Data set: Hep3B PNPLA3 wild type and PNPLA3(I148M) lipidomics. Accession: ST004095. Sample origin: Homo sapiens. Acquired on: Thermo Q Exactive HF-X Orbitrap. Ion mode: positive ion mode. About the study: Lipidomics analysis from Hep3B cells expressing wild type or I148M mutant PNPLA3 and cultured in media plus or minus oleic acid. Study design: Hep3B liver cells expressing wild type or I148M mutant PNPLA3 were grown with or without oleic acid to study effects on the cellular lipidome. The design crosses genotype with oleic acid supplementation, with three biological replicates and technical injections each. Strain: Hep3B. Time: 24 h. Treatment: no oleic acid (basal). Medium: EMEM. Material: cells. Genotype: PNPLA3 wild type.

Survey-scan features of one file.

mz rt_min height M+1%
1694.5244 20.39 5.6e6 -
1003.8489 20.39 4.1e6 37
892.9506 20.39 2.0e6 -
724.6037 20.39 1.9e6 -
540.4465 20.39 1.4e6 -
956.8258 20.41 4.3e6 55
1784.5705 20.41 3.9e6 63
627.5341 20.41 3.4e6 35
921.7283 20.41 3.0e6 75
526.4307 20.41 1.8e6 -
759.6716 20.41 1.6e6 -
947.7432 20.41 1.6e6 -
1809.5781 20.41 1.6e6 102
835.7561 20.41 1.4e6 -
1699.4826 20.41 1.3e6 -
816.7104 20.41 1.1e6 -
225.1962 20.41 8.6e5 -
394.3520 20.41 7.1e5 -
1759.5609 20.42 4.5e6 93
990.8496 20.42 2.4e6 -
687.6301 20.42 2.4e6 -
384.3253 20.42 1.3e6 -
702.5360 20.42 1.0e6 -
1745.5520 20.44 7.1e6 119
1719.5365 20.44 7.0e6 138
944.8254 20.44 4.5e6 72
1772.5724 20.44 4.3e6 75
909.7301 20.44 3.4e6 65
963.9049 20.44 1.9e6 -
1751.5099 20.44 1.8e6 -
1695.5283 20.46 3.8e6 -
1028.8626 20.46 3.6e6 73
369.3509 20.46 2.4e6 -
1739.5146 20.46 2.0e6 -
849.8163 20.46 1.2e6 -
1054.8797 20.46 9.6e5 -
883.7149 20.47 5.8e6 69
1693.5208 20.47 4.8e6 -
855.4259 20.47 4.5e6 -
870.2384 20.47 4.2e6 -
1712.4920 20.47 4.0e6 81
668.6159 20.47 2.0e6 42
683.6561 20.47 1.7e6 -
617.5491 20.47 1.5e6 -
845.7571 20.47 1.5e6 -
282.2787 20.47 1.0e6 -
1771.5657 20.48 3.7e6 -
702.6501 20.48 2.5e6 -
215.6920 20.48 1.7e6 -
1796.5708 20.48 1.7e6 -
862.3164 20.48 1.6e6 -
215.6981 20.48 1.2e6 -
215.9432 20.48 1.2e6 -
209.1886 20.48 1.1e6 -
591.5337 20.50 5.1e6 47
1686.4723 20.50 3.3e6 141
658.5950 20.50 1.5e6 -
209.1939 20.50 1.3e6 -
701.6542 20.50 1.1e6 -
1661.4614 20.51 4.2e6 38
843.8860 20.51 2.7e6 -
829.7413 20.51 2.6e6 -
837.8477 20.51 1.8e6 -
1769.5513 20.51 1.6e6 -
844.9053 20.51 1.6e6 -
713.6542 20.51 1.1e6 -
209.4396 20.51 9.8e5 -
1629.4889 20.53 6.2e6 116
857.6985 20.53 5.1e6 67
683.6078 20.53 4.5e6 -
1660.4606 20.53 2.5e6 -
700.6058 20.53 1.9e6 -
830.7309 20.53 1.5e6 -
991.8498 20.53 1.4e6 -
703.6535 20.53 1.3e6 -
948.8983 20.53 7.2e5 -
866.7808 20.54 4.4e6 36
565.5146 20.54 4.0e6 43
965.8341 20.54 4.0e6 -
1797.5813 20.54 3.1e6 92
985.8812 20.54 2.8e6 -
919.7704 20.54 1.5e6 70
732.5489 20.54 1.2e6 -
644.4933 20.54 1.1e6 -
746.5614 20.54 7.6e5 -
815.7087 20.56 6.9e6 63
905.7562 20.56 5.4e6 -
929.7591 20.56 2.5e6 69
921.7293 20.56 1.5e6 -
717.6143 20.56 1.3e6 -
615.5334 20.56 1.1e6 -
983.8028 20.57 4.5e6 76
729.6574 20.57 1.9e6 42
1007.8686 20.57 1.5e6 -
658.5093 20.57 1.3e6 -
1810.5827 20.57 1.2e6 -
1850.6187 20.57 1.0e6 -
512.3001 20.57 9.2e5 -
973.7611 20.59 7.0e6 58
1008.8563 20.59 6.0e6 71
746.6589 20.59 3.3e6 -
894.7596 20.59 3.3e6 -
1887.6288 20.59 2.8e6 -
679.5653 20.59 2.3e6 44
961.4889 20.59 2.0e6 -
944.2909 20.59 2.0e6 -
962.5052 20.59 1.5e6 -
1823.5982 20.59 1.4e6 -
419.3149 20.59 1.4e6 -
1835.5964 20.59 1.4e6 98
760.5819 20.59 1.2e6 -
504.0404 20.59 8.0e5 -
723.6003 20.60 3.9e6 -
653.5494 20.60 3.3e6 53
1889.6385 20.60 2.3e6 -
935.8047 20.60 2.1e6 40
1861.6139 20.60 1.7e6 144
482.4046 20.60 1.6e6 -
704.6293 20.60 1.4e6 -
725.6867 20.60 1.3e6 -
707.6055 20.60 1.1e6 -
600.4672 20.60 1.1e6 -
628.4984 20.60 8.2e5 -
234.0966 20.60 6.7e5 -
637.6218 20.60 5.8e5 -
982.8488 20.62 3.2e6 -
948.7468 20.62 1.9e6 -
338.3412 20.62 8.8e5 -
614.4830 20.63 1.9e6 -
666.6008 20.63 1.8e6 -
680.4802 20.63 8.4e5 -
923.7446 20.65 7.4e6 57
966.8482 20.65 4.0e6 -
1837.6124 20.65 2.2e6 115
1599.4001 20.66 5.7e6 -
1573.3844 20.66 4.6e6 85
895.9270 20.66 3.7e6 -
911.8166 20.66 3.4e6 -
1767.5380 20.68 4.8e6 72
225.6996 20.68 2.4e6 -
631.5646 20.68 2.4e6 -
225.7060 20.68 2.2e6 -
225.9508 20.68 1.9e6 -
1741.5239 20.69 6.4e6 -
859.7722 20.69 2.5e6 -
1759.5688 20.71 5.2e6 154
870.2454 20.71 4.8e6 -
897.7296 20.71 4.1e6 -
219.1958 20.71 3.8e6 -
219.2020 20.71 3.6e6 -
860.7740 20.71 2.3e6 -
302.7933 20.71 2.0e6 -
885.4594 20.72 5.1e6 -
219.4468 20.72 2.6e6 -
1715.5115 20.74 6.2e6 79
876.6702 20.74 5.6e6 -
1734.5628 20.74 2.5e6 -
844.5644 20.75 6.7e6 -
859.1045 20.75 6.7e6 -
214.3788 20.75 6.0e6 -
906.8131 20.75 5.7e6 82
851.2461 20.75 3.9e6 -
212.6980 20.75 3.3e6 -
302.7898 20.75 2.5e6 -
871.7141 20.76 3.7e6 78
212.6921 20.76 3.5e6 -
833.7587 20.76 2.8e6 -
212.9485 20.76 2.5e6 -
212.9432 20.76 1.9e6 -
551.4773 20.76 1.8e6 -
1688.4956 20.78 5.3e6 -
1690.5003 20.78 4.6e6 -
214.3748 20.79 4.7e6 -
606.5528 20.79 3.4e6 -
817.8848 20.79 3.1e6 -
206.1885 20.79 2.1e6 -
206.1939 20.79 2.1e6 -
1637.4649 20.81 5.2e6 -
1662.4730 20.81 4.8e6 147
825.8635 20.81 4.5e6 -
580.5375 20.82 7.1e6 25
845.6990 20.82 3.8e6 59
601.5187 20.82 3.5e6 -
902.7117 20.82 2.6e6 -
629.5492 20.82 2.2e6 -
963.9054 20.82 1.8e6 -
1697.5526 20.84 5.3e6 136
1671.5342 20.84 3.7e6 125
923.7434 20.84 2.2e6 63
482.4044 20.84 1.6e6 -
907.7706 20.85 7.4e6 61
575.5026 20.85 5.1e6 44
1749.5824 20.85 4.7e6 100
876.7001 20.85 3.6e6 -
876.9004 20.85 2.9e6 -
383.3303 20.85 1.9e6 -
394.3520 20.85 1.0e6 -
1723.5664 20.87 5.8e6 132
932.8261 20.87 5.6e6 -
889.8029 20.87 3.7e6 -
